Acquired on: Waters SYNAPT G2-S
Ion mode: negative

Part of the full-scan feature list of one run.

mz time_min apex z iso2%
447.088 3.93 4.4e3 - -
191.074 3.93 1.3e3 - -
403.190 3.93 8.1e2 1 -
325.090 3.93 5.9e2 - -
473.197 3.93 3.3e2 - -
282.133 3.95 2.8e3 1 -
251.127 3.95 2.7e3 - -
347.132 3.95 1.7e3 - -
411.075 3.95 1.1e3 - -
199.097 3.95 1.0e3 - -
457.108 3.95 7.8e2 - -
184.097 3.95 5.7e2 - -
489.132 3.95 4.7e2 - -
252.085 3.95 3.6e2 - -
426.170 3.95 3.5e2 - -
339.051 3.95 2.5e2 - -
491.113 3.95 2.4e2 - -
591.163 3.96 3.3e3 1 -
503.113 3.96 2.6e3 1 -
418.204 3.96 1.6e3 1 -
547.138 3.96 1.2e3 1 -
349.183 3.96 9.5e2 - -
253.048 3.96 8.2e2 - -
247.153 3.96 7.4e2 - -
361.147 3.96 6.0e2 - -
387.127 3.96 5.7e2 - -
315.190 3.96 5.5e2 - -
329.063 3.96 4.3e2 - -
283.154 3.96 3.6e2 - -
479.104 3.96 2.8e2 - -
130.966 3.96 2.5e2 - -
285.133 3.96 2.5e2 - -
244.996 3.96 2.4e2 - -
505.092 3.98 4.7e3 1 -
347.168 3.98 1.4e3 - -
174.955 3.98 7.8e2 - -
446.196 3.98 4.8e2 - -
319.163 3.98 4.2e2 - -
270.134 3.98 3.7e2 - -
279.121 3.98 3.4e2 - -
297.168 3.98 3.0e2 - -
258.036 3.98 2.8e2 - -
593.178 4.00 1.1e3 - -
215.128 4.00 5.9e2 - -
316.121 4.00 5.3e2 - -
359.167 4.00 4.6e2 - -
431.095 4.00 4.2e2 - -
299.147 4.00 2.9e2 - -
526.226 4.00 2.4e2 - -
465.191 4.02 4.5e3 1 -
167.070 4.02 3.4e3 - -
475.082 4.02 1.2e3 1 -
483.048 4.02 1.1e3 1 -
361.183 4.02 1.1e3 - -
240.122 4.02 9.9e2 - -
173.080 4.02 3.8e2 - -
475.154 4.02 2.8e2 - -
284.148 4.02 2.7e2 - -
447.124 4.03 4.2e3 1 -
373.146 4.03 3.3e3 - -
380.171 4.03 2.8e3 1 -
225.052 4.03 1.7e3 - -
435.128 4.03 1.6e3 - -
276.086 4.03 1.6e3 - -
419.160 4.03 1.4e3 - -
348.145 4.03 1.3e3 - -
577.148 4.03 1.0e3 - -
287.183 4.03 9.2e2 - -
285.038 4.03 9.2e2 - -
123.081 4.03 8.4e2 - -
441.143 4.03 6.1e2 - -
255.158 4.03 4.6e2 - -
428.132 4.03 4.1e2 - -
306.136 4.03 3.7e2 - -
266.137 4.03 3.7e2 - -
317.194 4.03 3.6e2 - -
333.149 4.03 2.7e2 - -
269.043 4.06 4.8e3 1 25
321.152 4.06 3.5e3 - -
169.086 4.06 2.7e3 - -
413.144 4.06 1.7e3 - -
218.084 4.06 1.5e3 - -
319.136 4.06 1.3e3 - -
461.102 4.06 1.2e3 - -
427.192 4.06 9.1e2 - -
410.122 4.06 8.9e2 - -
143.107 4.06 8.8e2 - -
234.076 4.06 8.1e2 - -
397.179 4.06 5.6e2 - -
265.001 4.06 5.3e2 - -
287.021 4.06 4.2e2 - -
421.146 4.06 2.7e2 - -
568.105 4.06 2.6e2 - -
489.065 4.06 2.5e2 - -
457.117 4.06 2.4e2 - -
257.137 4.06 2.4e2 - -
242.138 4.08 3.0e3 1 -
185.117 4.08 2.6e3 1 -
271.153 4.08 9.7e2 - -
425.175 4.08 8.6e2 - -
